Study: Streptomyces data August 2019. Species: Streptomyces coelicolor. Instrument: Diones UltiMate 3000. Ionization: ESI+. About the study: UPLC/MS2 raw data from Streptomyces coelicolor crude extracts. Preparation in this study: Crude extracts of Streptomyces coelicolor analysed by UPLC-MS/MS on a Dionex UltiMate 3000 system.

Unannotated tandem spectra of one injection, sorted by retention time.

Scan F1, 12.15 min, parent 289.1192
Dominant (>50%): 156.0809 | Major (20-50%): 229.0977 | Minor (5-20%): 230.0821 / 237.9090 | Trace (<5%): 115.9267 / 183.0915

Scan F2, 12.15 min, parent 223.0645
Dominant (>50%): 223.0645 | Major (20-50%): 122.1088 / 149.0241 / 199.9967 | Minor (5-20%): 63.9069 / 89.9763

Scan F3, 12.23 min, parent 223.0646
Dominant (>50%): 199.9970 | Major (20-50%): 73.0291 / 147.8542 / 149.0234 / 223.0635 | Minor (5-20%): 54.9521 / 69.0407 / 87.0947

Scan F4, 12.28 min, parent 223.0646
Dominant (>50%): 223.0646 | Major (20-50%): 103.0574 / 125.0070 / 135.9705 / 140.0331 / 149.0236 / 189.8931 / 199.9977

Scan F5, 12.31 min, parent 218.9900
Dominant (>50%): 172.9525 | Major (20-50%): 154.9420 / 190.9631 | Minor (5-20%): 136.9297 | Trace (<5%): 50.0464 / 58.9704

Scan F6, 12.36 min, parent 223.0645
Dominant (>50%): 149.0240 / 199.9973 / 223.0644 | Major (20-50%): 59.0502 / 89.0604 / 130.1675 / 143.9311 | Minor (5-20%): 56.9660

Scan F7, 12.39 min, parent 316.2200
Dominant (>50%): 86.0973 | Major (20-50%): 199.1810 | Minor (5-20%): 153.0819 / 203.1405 / 263.0904 / 266.2789

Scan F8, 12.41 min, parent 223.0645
Dominant (>50%): 149.0238 / 223.0647 | Major (20-50%): 176.9812 / 199.9964 | Minor (5-20%): 55.9677 / 71.8947 / 199.9269

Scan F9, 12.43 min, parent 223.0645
Dominant (>50%): 149.0239 / 199.9974 | Major (20-50%): 223.0641 | Minor (5-20%): 59.0501 / 62.9928 / 177.0550

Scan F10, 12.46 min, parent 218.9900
Dominant (>50%): 172.9532 / 190.9642 | Major (20-50%): 154.9422 | Minor (5-20%): 120.0814 / 200.2012 | Trace (<5%): 119.9131

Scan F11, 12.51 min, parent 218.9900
Dominant (>50%): 172.9530 | Major (20-50%): 120.0813 / 190.9645 | Minor (5-20%): 154.9420 | Trace (<5%): 76.8758 / 177.2121

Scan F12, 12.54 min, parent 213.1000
Dominant (>50%): 135.0444 / 195.0916 / 213.1036 | Major (20-50%): 185.0715 | Trace (<5%): 88.0766 / 144.9162 / 180.1636

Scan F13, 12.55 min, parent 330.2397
Dominant (>50%): 72.0817 / 171.1491 | Minor (5-20%): 199.1446 / 231.1708 / 265.8952 | Trace (<5%): 50.9704 / 63.0330 / 291.1865

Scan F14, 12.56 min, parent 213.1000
Dominant (>50%): 135.0444 / 195.0920 | Major (20-50%): 185.0712

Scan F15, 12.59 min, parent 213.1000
Dominant (>50%): 195.0919 / 213.1039 | Major (20-50%): 135.0443 / 185.0707 | Trace (<5%): 88.0765 / 111.0110 / 113.1362 / 190.1935

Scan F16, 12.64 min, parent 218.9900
Dominant (>50%): 172.9530 / 190.9638 | Major (20-50%): 154.9421 | Minor (5-20%): 64.9602 / 120.0811 / 140.0499

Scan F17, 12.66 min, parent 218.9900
Dominant (>50%): 172.9528 | Major (20-50%): 120.0813 / 154.9424 / 190.9642 | Minor (5-20%): 102.0060 / 168.8918 / 198.1373 / 216.2092

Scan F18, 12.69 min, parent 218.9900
Dominant (>50%): 172.9529 | Major (20-50%): 120.0812 / 190.9638 | Minor (5-20%): 154.9424

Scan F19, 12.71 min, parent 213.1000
Dominant (>50%): 195.0918 / 213.1034 | Major (20-50%): 135.0443 | Minor (5-20%): 185.0721

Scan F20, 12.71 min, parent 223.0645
Dominant (>50%): 149.0236 / 199.9966 / 223.0643 | Major (20-50%): 83.0863 / 94.0927 / 145.1923 / 149.9052 / 172.9441 / 207.0320

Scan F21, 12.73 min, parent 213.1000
Dominant (>50%): 195.0919 / 213.1034 | Major (20-50%): 135.0445 | Minor (5-20%): 185.0716 | Trace (<5%): 88.0765 / 105.0345

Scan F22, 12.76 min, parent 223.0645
Dominant (>50%): 223.0647 | Major (20-50%): 87.0650 / 149.0240 / 179.1790

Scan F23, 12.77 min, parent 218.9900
Dominant (>50%): 172.9525 / 190.9634 | Major (20-50%): 120.0815 / 154.9420 | Minor (5-20%): 84.0876 / 124.9797

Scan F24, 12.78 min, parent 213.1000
Dominant (>50%): 195.0918 / 213.1036 | Major (20-50%): 135.0441 | Minor (5-20%): 185.0719 | Trace (<5%): 88.0766

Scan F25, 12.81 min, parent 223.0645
Dominant (>50%): 223.0643 | Major (20-50%): 199.9974 | Minor (5-20%): 119.0494 / 143.0621 / 149.0246

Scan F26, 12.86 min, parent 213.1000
Dominant (>50%): 195.0920 / 213.1035 | Major (20-50%): 135.0441 | Trace (<5%): 185.0715

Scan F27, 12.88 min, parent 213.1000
Dominant (>50%): 195.0919 / 213.1031 | Major (20-50%): 135.0443 | Trace (<5%): 185.0715

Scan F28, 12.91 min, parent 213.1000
Dominant (>50%): 195.0919 / 213.1035 | Major (20-50%): 135.0442 | Minor (5-20%): 185.0717 | Trace (<5%): 88.0765

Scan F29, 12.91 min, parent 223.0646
Dominant (>50%): 223.0643 | Major (20-50%): 89.0283 / 179.0721 / 199.9971 | Minor (5-20%): 105.9537

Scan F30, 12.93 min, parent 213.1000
Dominant (>50%): 195.0919 / 213.1035 | Major (20-50%): 135.0443 | Trace (<5%): 185.0713

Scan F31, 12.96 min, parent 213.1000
Dominant (>50%): 195.0918 / 213.1033 | Major (20-50%): 135.0443

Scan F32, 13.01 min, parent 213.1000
Dominant (>50%): 195.0918 / 213.1031 | Major (20-50%): 135.0442 | Trace (<5%): 88.0765

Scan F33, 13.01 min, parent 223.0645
Dominant (>50%): 223.0645 | Major (20-50%): 89.0063 / 107.8665 / 149.0234 / 199.9966

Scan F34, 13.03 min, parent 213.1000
Dominant (>50%): 195.0919 / 213.1034 | Major (20-50%): 135.0443

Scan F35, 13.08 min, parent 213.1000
Dominant (>50%): 195.0919 / 213.1038 | Major (20-50%): 135.0444 | Trace (<5%): 88.0766

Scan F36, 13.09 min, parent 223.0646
Dominant (>50%): 223.0638 | Major (20-50%): 149.0237 / 199.9975 / 216.8983 | Minor (5-20%): 54.0656 / 87.0314

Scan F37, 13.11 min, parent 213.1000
Dominant (>50%): 195.0919 / 213.1037 | Major (20-50%): 135.0442 | Trace (<5%): 176.9184

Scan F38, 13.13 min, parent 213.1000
Dominant (>50%): 195.0918 / 213.1034 | Major (20-50%): 135.0444 | Trace (<5%): 88.0765

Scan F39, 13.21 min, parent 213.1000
Dominant (>50%): 195.0918 / 213.1039 | Major (20-50%): 135.0444 | Trace (<5%): 94.0297 / 185.0716

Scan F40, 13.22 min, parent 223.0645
Dominant (>50%): 149.0237 | Major (20-50%): 115.9437 / 132.1159 / 199.9976 / 223.0632 | Minor (5-20%): 55.8943

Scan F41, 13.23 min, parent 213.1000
Dominant (>50%): 195.0919 / 213.1038 | Major (20-50%): 135.0444 | Trace (<5%): 88.0764 / 90.8614 / 94.0299 / 95.0854 / 107.8475 / 205.8647

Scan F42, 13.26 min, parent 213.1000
Dominant (>50%): 195.0918 | Major (20-50%): 135.0443 | Trace (<5%): 52.9795 / 55.9835 / 72.9376 / 94.0292 / 148.9570

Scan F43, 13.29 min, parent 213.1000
Dominant (>50%): 135.0444 / 195.0921 | Trace (<5%): 88.0765

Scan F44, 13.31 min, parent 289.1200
Dominant (>50%): 216.1018 | Major (20-50%): 170.0966 / 272.0916 | Minor (5-20%): 180.0816 / 210.0921 / 226.0867 / 289.1228 | Trace (<5%): 182.0967 / 237.9099

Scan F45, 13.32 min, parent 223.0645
Dominant (>50%): 149.0239 / 199.9976 | Major (20-50%): 70.9764 / 109.9868 / 207.0324 / 223.0640

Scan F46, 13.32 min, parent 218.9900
Dominant (>50%): 172.9528 | Major (20-50%): 154.9420 / 190.9647 | Minor (5-20%): 55.9930 / 121.9406 | Trace (<5%): 69.9066

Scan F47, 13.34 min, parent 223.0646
Dominant (>50%): 223.0642 | Major (20-50%): 149.0232 / 191.7971 / 199.9968 / 219.0911 | Minor (5-20%): 204.2442

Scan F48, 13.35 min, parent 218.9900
Dominant (>50%): 172.9528 / 190.9640 | Major (20-50%): 154.9420 | Minor (5-20%): 195.9443 | Trace (<5%): 52.0397 / 145.1096

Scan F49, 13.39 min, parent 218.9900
Dominant (>50%): 172.9530 / 190.9639 | Major (20-50%): 154.9420 | Trace (<5%): 67.1003

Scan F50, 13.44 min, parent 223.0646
Dominant (>50%): 149.0238 / 223.0650 | Major (20-50%): 52.0033 / 56.9943 / 176.9826 / 199.9969

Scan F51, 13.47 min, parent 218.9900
Dominant (>50%): 172.9528 / 190.9641 | Major (20-50%): 154.9419 | Minor (5-20%): 150.1366 / 185.0326 | Trace (<5%): 87.1232 / 136.9320 / 195.9675

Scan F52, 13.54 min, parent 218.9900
Dominant (>50%): 172.9527 / 190.9644 | Major (20-50%): 154.9424 | Minor (5-20%): 70.0598 / 80.8931

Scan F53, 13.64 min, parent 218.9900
Dominant (>50%): 172.9525 / 190.9639 | Major (20-50%): 154.9425 | Minor (5-20%): 98.8561 / 103.0675 / 127.0574 / 136.9319 / 138.8505 / 170.9952

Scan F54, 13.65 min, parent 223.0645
Dominant (>50%): 199.9968 | Major (20-50%): 149.0240 / 176.9812 / 181.0805 / 223.0636 | Minor (5-20%): 109.8918

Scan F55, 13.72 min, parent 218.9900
Dominant (>50%): 172.9529 | Major (20-50%): 154.9422 / 190.9638 | Minor (5-20%): 140.0390

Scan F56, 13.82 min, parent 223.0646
Dominant (>50%): 149.0235 / 223.0640 | Major (20-50%): 76.9667 / 176.9811 / 199.9963

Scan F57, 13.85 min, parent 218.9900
Dominant (>50%): 172.9530 | Major (20-50%): 154.9417 / 190.9641 | Minor (5-20%): 176.0889 | Trace (<5%): 94.0096 / 211.0791

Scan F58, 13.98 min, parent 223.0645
Dominant (>50%): 149.0239 / 223.0648 | Major (20-50%): 101.1102 / 177.0544 / 199.9982 | Minor (5-20%): 68.0990 / 78.0475 / 154.8966

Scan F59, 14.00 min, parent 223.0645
Dominant (>50%): 223.0654 | Major (20-50%): 51.0657 / 96.0740 / 108.9199 / 149.0240 / 176.9819 / 215.9709

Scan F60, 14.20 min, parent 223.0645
Dominant (>50%): 149.0237 / 223.0634 | Major (20-50%): 199.9966 | Minor (5-20%): 61.9796 / 62.0816 / 67.9779 / 207.0310

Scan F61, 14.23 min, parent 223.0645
Dominant (>50%): 149.0235 / 223.0632 | Major (20-50%): 97.0528 / 109.0180 / 199.9964

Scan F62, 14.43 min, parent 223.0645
Dominant (>50%): 149.0240 / 223.0647 | Major (20-50%): 199.9216 / 199.9972 | Minor (5-20%): 60.9939 / 104.0299

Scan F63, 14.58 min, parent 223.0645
Dominant (>50%): 223.0656 | Major (20-50%): 149.0239 / 199.9966 | Minor (5-20%): 58.8877

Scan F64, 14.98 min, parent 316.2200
Dominant (>50%): 86.0972 / 157.1338 | Minor (5-20%): 185.1284 / 245.1873 / 283.0544

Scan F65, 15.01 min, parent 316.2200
Dominant (>50%): 86.0973 / 157.1339 | Major (20-50%): 185.1286 | Minor (5-20%): 132.1022 / 179.0498 / 182.8272 / 245.1867 | Trace (<5%): 64.9016

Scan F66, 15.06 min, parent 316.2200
Dominant (>50%): 86.0972 / 157.1338 | Minor (5-20%): 66.9950 / 86.0592 / 118.9532 / 132.1023 / 185.1300 / 205.7842 / 236.2747

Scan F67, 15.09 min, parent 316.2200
Dominant (>50%): 86.0972 / 157.1339 | Major (20-50%): 185.1285 | Minor (5-20%): 72.0068 / 84.0057 / 103.9146 / 132.1018 / 220.2531 / 299.2138 / 309.6793

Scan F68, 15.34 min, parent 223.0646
Dominant (>50%): 149.0239 / 199.9969 | Major (20-50%): 89.9257 / 223.0641 | Minor (5-20%): 55.0430

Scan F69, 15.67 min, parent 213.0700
Dominant (>50%): 135.0443 / 213.0662 | Major (20-50%): 185.0712 | Trace (<5%): 88.0766 / 91.0763 / 145.0623 / 192.8662

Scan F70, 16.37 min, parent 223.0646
Dominant (>50%): 199.9975 / 223.0639 | Major (20-50%): 68.8967 / 106.9867 / 157.1740 | Minor (5-20%): 66.0936

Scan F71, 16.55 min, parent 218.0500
Dominant (>50%): 176.9726 / 194.9450 | Major (20-50%): 128.9520 / 156.0741

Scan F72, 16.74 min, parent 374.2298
Dominant (>50%): 86.0972 / 146.1177 / 183.1129 / 201.1235 | Major (20-50%): 72.0819 | Minor (5-20%): 134.0884 / 152.0311 / 229.1171 / 231.0558 / 264.9568

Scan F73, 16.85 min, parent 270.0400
Dominant (>50%): 247.0265 | Minor (5-20%): 229.0161 / 265.0374 | Trace (<5%): 211.0060

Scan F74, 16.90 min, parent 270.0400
Dominant (>50%): 247.0265 | Minor (5-20%): 229.0152 / 265.0370 | Trace (<5%): 211.0057

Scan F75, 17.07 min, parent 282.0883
Dominant (>50%): 162.0550 / 264.0767 | Major (20-50%): 190.0493 / 282.0876 | Trace (<5%): 59.0497

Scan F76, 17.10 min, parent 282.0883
Dominant (>50%): 162.0548 / 264.0763 | Major (20-50%): 190.0501 / 282.0876 | Trace (<5%): 101.0612

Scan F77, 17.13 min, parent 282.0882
Dominant (>50%): 162.0548 / 264.0768 | Major (20-50%): 190.0499 / 282.0875 | Trace (<5%): 59.0502

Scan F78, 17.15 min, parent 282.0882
Dominant (>50%): 162.0549 / 264.0765 / 282.0880 | Major (20-50%): 190.0498 | Trace (<5%): 162.1853 / 220.2274

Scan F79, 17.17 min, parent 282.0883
Dominant (>50%): 162.0551 / 264.0766 | Major (20-50%): 190.0499 / 282.0881 | Trace (<5%): 96.8755 / 115.9896 / 161.0413 / 222.2573 / 264.1022

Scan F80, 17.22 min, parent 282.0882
Dominant (>50%): 162.0549 / 264.0767 / 282.0872 | Major (20-50%): 190.0499 | Trace (<5%): 94.9213

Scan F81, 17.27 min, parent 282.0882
Dominant (>50%): 162.0551 / 264.0768 | Major (20-50%): 190.0502 / 282.0874 | Trace (<5%): 150.9114 / 209.2206

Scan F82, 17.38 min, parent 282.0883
Dominant (>50%): 162.0551 / 264.0769 / 282.0875 | Major (20-50%): 190.0499 | Trace (<5%): 52.0346 / 86.9176 / 107.1381

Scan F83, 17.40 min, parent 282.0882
Dominant (>50%): 162.0551 / 264.0768 / 282.0876 | Major (20-50%): 190.0502 | Trace (<5%): 112.9117 / 131.9883 / 222.8495

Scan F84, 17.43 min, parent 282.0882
Dominant (>50%): 162.0550 / 264.0770 / 282.0870 | Major (20-50%): 190.0497 | Trace (<5%): 151.8798 / 182.0489

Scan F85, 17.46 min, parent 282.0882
Dominant (>50%): 162.0550 / 264.0768 | Major (20-50%): 190.0497 / 282.0873 | Trace (<5%): 52.0161 / 87.9882 / 139.8201 / 256.2827

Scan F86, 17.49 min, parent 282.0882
Dominant (>50%): 162.0550 / 264.0768 | Major (20-50%): 190.0499 / 282.0874 | Trace (<5%): 73.0754 / 90.0746 / 144.0341 / 145.9838 / 189.7821 / 235.1208

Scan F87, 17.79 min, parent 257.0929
Dominant (>50%): 257.0917 | Major (20-50%): 211.0875 / 229.0979

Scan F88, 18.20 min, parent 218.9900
Dominant (>50%): 172.9529 | Major (20-50%): 154.9418 / 190.9647 | Minor (5-20%): 111.9015 / 116.1514 / 185.0353 | Trace (<5%): 63.9604 / 73.0222

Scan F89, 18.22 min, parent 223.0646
Dominant (>50%): 149.0226 | Major (20-50%): 56.8990 / 100.8641 / 168.1257 / 199.9967 / 223.0637

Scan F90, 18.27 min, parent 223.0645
Dominant (>50%): 199.9962 / 223.0642 | Major (20-50%): 54.0396 / 79.0899 / 149.0233

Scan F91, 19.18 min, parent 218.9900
Dominant (>50%): 172.9527 / 190.9639 | Major (20-50%): 154.9418 | Trace (<5%): 57.0865 / 88.0861 / 177.9646 / 179.1955

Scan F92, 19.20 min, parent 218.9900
Dominant (>50%): 172.9527 / 190.9643 | Major (20-50%): 154.9421 | Minor (5-20%): 136.9320

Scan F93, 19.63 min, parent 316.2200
Dominant (>50%): 86.0973 | Major (20-50%): 143.1183 / 146.1176 / 203.1399 | Minor (5-20%): 134.8371 / 263.0316

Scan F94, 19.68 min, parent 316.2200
Dominant (>50%): 86.0973 | Major (20-50%): 146.1180 / 203.1400 | Minor (5-20%): 143.1181

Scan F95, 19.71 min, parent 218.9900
Dominant (>50%): 172.9530 | Major (20-50%): 190.9647 | Minor (5-20%): 81.0988 / 129.8400 / 136.9309 / 154.9422 / 178.0972 / 195.9702

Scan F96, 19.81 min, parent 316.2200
Dominant (>50%): 86.0972 | Major (20-50%): 203.1392 | Minor (5-20%): 52.9096 / 143.1180 / 146.1179 / 171.1146 / 174.2249 / 212.0457

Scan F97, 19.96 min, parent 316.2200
Dominant (>50%): 86.0972 | Major (20-50%): 203.1401 | Minor (5-20%): 87.0693 / 140.0048 / 143.1182 / 146.1179 / 171.1124 / 261.7590 / 285.7717

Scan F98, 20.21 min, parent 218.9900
Dominant (>50%): 172.9527 / 190.9634 | Major (20-50%): 154.9416 | Minor (5-20%): 128.0348

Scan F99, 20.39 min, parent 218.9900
Dominant (>50%): 172.9527 / 190.9639 | Major (20-50%): 154.9422 | Minor (5-20%): 201.0668 | Trace (<5%): 142.9791

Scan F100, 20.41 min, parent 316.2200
Dominant (>50%): 86.0973 | Major (20-50%): 143.1181 / 146.1179 / 203.1393 | Minor (5-20%): 111.1372 / 143.8727 / 143.8840 / 171.1145 / 242.2214
